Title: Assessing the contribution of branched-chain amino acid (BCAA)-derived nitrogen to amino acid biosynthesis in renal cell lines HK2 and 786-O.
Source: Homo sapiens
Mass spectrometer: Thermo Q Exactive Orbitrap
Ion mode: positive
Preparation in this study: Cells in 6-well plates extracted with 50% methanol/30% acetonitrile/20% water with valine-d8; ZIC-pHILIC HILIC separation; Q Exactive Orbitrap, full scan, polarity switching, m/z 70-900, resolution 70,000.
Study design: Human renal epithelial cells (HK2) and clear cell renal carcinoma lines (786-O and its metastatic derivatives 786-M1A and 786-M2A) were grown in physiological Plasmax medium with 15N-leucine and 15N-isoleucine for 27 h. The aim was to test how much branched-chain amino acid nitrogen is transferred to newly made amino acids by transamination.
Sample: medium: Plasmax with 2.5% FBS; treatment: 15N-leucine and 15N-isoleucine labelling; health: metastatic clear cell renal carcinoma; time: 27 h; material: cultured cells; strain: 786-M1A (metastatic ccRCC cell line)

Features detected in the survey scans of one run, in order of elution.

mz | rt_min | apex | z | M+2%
98.984 | 0.22 | 5.8e5 | - | -
98.984 | 0.50 | 5.5e5 | - | -
98.984 | 0.61 | 5.5e5 | - | -
98.984 | 0.87 | 5.8e5 | - | -
103.955 | 0.89 | 2.4e5 | - | -
145.985 | 0.91 | 4.2e5 | - | -
98.984 | 1.10 | 5.6e5 | - | -
139.050 | 1.21 | 1.0e5 | - | -
98.984 | 1.26 | 6.1e5 | - | -
216.066 | 1.32 | 7.4e5 | - | -
250.050 | 1.32 | 6.1e5 | - | -
193.094 | 1.32 | 3.0e5 | - | -
275.102 | 1.32 | 1.4e5 | - | -
315.157 | 1.32 | 9.2e4 | - | -
339.288 | 1.34 | 8.3e5 | 1 | -
212.084 | 1.34 | 1.4e5 | - | -
212.086 | 1.34 | 1.4e5 | - | -
212.063 | 1.34 | 1.0e5 | - | -
232.039 | 1.34 | 8.3e4 | - | -
475.295 | 1.36 | 5.5e5 | 1 | -
603.532 | 1.36 | 5.0e5 | 1 | -
577.516 | 1.36 | 3.0e5 | - | -
385.272 | 1.36 | 2.5e5 | - | -
605.548 | 1.36 | 2.4e5 | - | -
629.548 | 1.36 | 2.4e5 | 1 | -
627.532 | 1.39 | 4.5e5 | 1 | -
679.415 | 1.39 | 1.8e5 | - | -
625.516 | 1.39 | 1.7e5 | - | -
663.451 | 1.41 | 8.5e5 | 1 | -
684.200 | 1.41 | 8.2e5 | 1 | 43
722.508 | 1.41 | 5.5e5 | 1 | -
703.211 | 1.41 | 3.5e5 | 3 | -
429.238 | 1.41 | 3.5e5 | - | -
744.509 | 1.41 | 2.9e5 | 2 | -
429.371 | 1.41 | 2.9e5 | - | -
746.482 | 1.41 | 1.5e5 | - | -
690.455 | 1.43 | 7.5e5 | - | -
702.210 | 1.43 | 7.2e5 | 3 | -
618.397 | 1.43 | 7.1e5 | - | -
740.518 | 1.43 | 5.3e5 | 1 | -
468.315 | 1.43 | 5.2e5 | - | -
261.147 | 1.43 | 4.6e5 | - | -
706.450 | 1.43 | 4.2e5 | - | -
445.118 | 1.43 | 3.9e5 | - | -
468.388 | 1.43 | 3.9e5 | - | -
490.328 | 1.43 | 3.9e5 | - | -
667.441 | 1.43 | 3.8e5 | 2 | -
704.209 | 1.43 | 3.6e5 | - | -
454.291 | 1.43 | 3.5e5 | - | -
690.503 | 1.43 | 3.4e5 | - | -
672.448 | 1.43 | 3.3e5 | - | -
616.388 | 1.43 | 3.2e5 | - | -
659.443 | 1.43 | 3.2e5 | - | -
490.387 | 1.43 | 2.6e5 | - | -
480.351 | 1.43 | 2.4e5 | - | -
508.186 | 1.43 | 2.4e5 | - | -
700.524 | 1.43 | 2.3e5 | - | -
722.995 | 1.43 | 2.3e5 | - | -
430.377 | 1.43 | 2.0e5 | - | -
738.501 | 1.43 | 1.9e5 | - | -
726.954 | 1.43 | 1.1e5 | - | -
480.155 | 1.45 | 1.1e6 | 1 | 27
463.129 | 1.45 | 1.0e6 | 1 | 20
422.325 | 1.45 | 1.0e6 | 1 | -
408.294 | 1.45 | 8.0e5 | 1 | -
167.033 | 1.45 | 7.5e5 | - | -
452.320 | 1.45 | 7.1e5 | - | -
587.385 | 1.45 | 6.9e5 | 2 | -
392.184 | 1.45 | 5.9e5 | - | -
565.372 | 1.45 | 5.8e5 | 2 | -
733.482 | 1.45 | 5.4e5 | 2 | -
726.500 | 1.45 | 5.2e5 | 1 | -
449.336 | 1.45 | 5.2e5 | - | -
728.555 | 1.45 | 5.1e5 | - | -
638.401 | 1.45 | 5.0e5 | 2 | -
113.132 | 1.45 | 5.0e5 | - | -
422.310 | 1.45 | 4.1e5 | - | -
639.408 | 1.45 | 4.0e5 | - | -
738.538 | 1.45 | 4.0e5 | - | -
711.466 | 1.45 | 3.9e5 | 2 | -
436.341 | 1.45 | 3.9e5 | - | -
705.448 | 1.45 | 3.7e5 | - | -
683.434 | 1.45 | 3.7e5 | - | -
660.414 | 1.45 | 3.6e5 | - | -
434.168 | 1.45 | 3.4e5 | - | -
645.428 | 1.45 | 3.4e5 | - | -
740.554 | 1.45 | 3.4e5 | - | -
124.999 | 1.45 | 3.3e5 | - | -
713.445 | 1.45 | 3.3e5 | - | -
510.398 | 1.45 | 3.2e5 | - | -
403.126 | 1.45 | 3.2e5 | - | -
572.361 | 1.45 | 3.0e5 | - | -
614.445 | 1.45 | 3.0e5 | - | -
450.340 | 1.45 | 2.9e5 | - | -
510.362 | 1.45 | 2.8e5 | - | -
97.820 | 1.45 | 2.8e5 | - | -
658.471 | 1.45 | 2.8e5 | - | -
420.153 | 1.45 | 2.8e5 | - | -
556.439 | 1.45 | 2.6e5 | - | -
436.325 | 1.45 | 2.5e5 | - | -
739.498 | 1.45 | 2.4e5 | - | -
82.950 | 1.45 | 1.9e5 | - | -
482.367 | 1.47 | 1.0e6 | 1 | -
223.063 | 1.47 | 1.0e6 | - | -
609.399 | 1.47 | 9.8e5 | 2 | -
297.081 | 1.47 | 9.3e5 | - | -
702.502 | 1.47 | 9.1e5 | 1 | -
742.570 | 1.47 | 9.0e5 | 1 | -
81.505 | 1.47 | 8.2e5 | - | -
742.490 | 1.47 | 7.7e5 | 1 | -
311.185 | 1.47 | 7.6e5 | - | -
378.320 | 1.47 | 7.0e5 | - | -
81.504 | 1.47 | 6.9e5 | - | -
690.539 | 1.47 | 6.2e5 | 1 | -
466.372 | 1.47 | 5.9e5 | - | -
692.554 | 1.47 | 5.9e5 | - | -
526.393 | 1.47 | 5.9e5 | - | -
512.341 | 1.47 | 5.5e5 | - | -
121.028 | 1.47 | 5.5e5 | - | -
378.283 | 1.47 | 5.2e5 | - | -
406.137 | 1.47 | 5.1e5 | - | -
601.402 | 1.47 | 4.4e5 | - | -
570.419 | 1.47 | 4.3e5 | - | -
255.231 | 1.47 | 4.3e5 | - | -
689.454 | 1.47 | 4.2e5 | 2 | -
81.170 | 1.47 | 4.0e5 | - | -
661.420 | 1.47 | 4.0e5 | - | -
570.455 | 1.47 | 3.9e5 | - | -
714.501 | 1.47 | 3.9e5 | - | -
543.360 | 1.47 | 3.7e5 | - | -
540.372 | 1.47 | 3.6e5 | - | -
566.387 | 1.47 | 3.5e5 | - | -
610.414 | 1.47 | 3.3e5 | - | -
466.337 | 1.47 | 3.2e5 | - | -
81.169 | 1.47 | 3.1e5 | - | -
700.483 | 1.47 | 3.1e5 | - | -
625.393 | 1.47 | 3.0e5 | - | -
528.335 | 1.47 | 2.9e5 | - | -
747.492 | 1.47 | 2.9e5 | - | -
727.462 | 1.47 | 2.8e5 | - | -
726.454 | 1.47 | 2.7e5 | - | -
183.137 | 1.47 | 2.6e5 | - | -
406.351 | 1.47 | 2.6e5 | - | -
647.406 | 1.47 | 2.5e5 | - | -
584.397 | 1.47 | 2.3e5 | - | -
403.231 | 1.47 | 2.3e5 | - | -
299.257 | 1.47 | 1.9e5 | - | -
642.403 | 1.47 | 1.8e5 | - | -
184.073 | 1.49 | 9.9e5 | - | -
692.519 | 1.49 | 6.5e5 | 1 | -
364.268 | 1.49 | 6.4e5 | - | -
422.346 | 1.49 | 5.7e5 | - | -
482.403 | 1.49 | 5.4e5 | - | -
623.415 | 1.49 | 3.9e5 | - | -
714.539 | 1.49 | 3.9e5 | - | -
682.427 | 1.49 | 3.8e5 | 2 | -
617.395 | 1.49 | 3.6e5 | - | -
341.153 | 1.49 | 3.2e5 | - | -
450.377 | 1.49 | 3.1e5 | - | -
688.523 | 1.49 | 3.1e5 | - | -
669.419 | 1.49 | 3.1e5 | - | -
699.468 | 1.49 | 3.0e5 | - | -
319.174 | 1.49 | 3.0e5 | - | -
377.288 | 1.49 | 3.0e5 | - | -
594.375 | 1.49 | 2.8e5 | - | -
496.419 | 1.49 | 2.8e5 | - | -
614.481 | 1.49 | 2.7e5 | - | -
336.310 | 1.49 | 2.6e5 | - | -
410.310 | 1.49 | 2.4e5 | - | -
689.556 | 1.51 | 8.7e5 | - | -
676.451 | 1.51 | 8.5e5 | 1 | -
277.179 | 1.51 | 8.4e5 | - | -
556.301 | 1.51 | 5.4e5 | - | -
333.262 | 1.51 | 5.4e5 | - | -
376.189 | 1.51 | 4.9e5 | - | -
294.205 | 1.51 | 4.4e5 | - | -
380.190 | 1.51 | 3.5e5 | - | -
442.278 | 1.51 | 3.2e5 | - | -
554.326 | 1.51 | 2.9e5 | - | -
662.435 | 1.51 | 2.4e5 | - | -
269.246 | 1.51 | 2.0e5 | - | -
78.173 | 1.51 | 2.0e5 | - | -
554.286 | 1.54 | 1.1e6 | 1 | -
518.257 | 1.54 | 1.0e6 | 1 | -
255.158 | 1.54 | 1.0e6 | - | -
272.184 | 1.54 | 1.0e6 | - | -
444.258 | 1.54 | 8.3e5 | - | -
716.433 | 1.54 | 8.0e5 | 2 | -
417.335 | 1.54 | 6.1e5 | - | -
678.468 | 1.54 | 5.9e5 | - | -
738.444 | 1.54 | 5.8e5 | 2 | -
428.299 | 1.54 | 5.4e5 | - | -
635.370 | 1.54 | 5.1e5 | - | -
508.302 | 1.54 | 5.1e5 | - | -
409.220 | 1.54 | 4.5e5 | - | -
326.304 | 1.54 | 3.9e5 | - | -
465.283 | 1.54 | 3.5e5 | - | -
236.112 | 1.54 | 3.4e5 | - | -
335.163 | 1.54 | 3.4e5 | - | -
532.313 | 1.54 | 3.3e5 | - | -
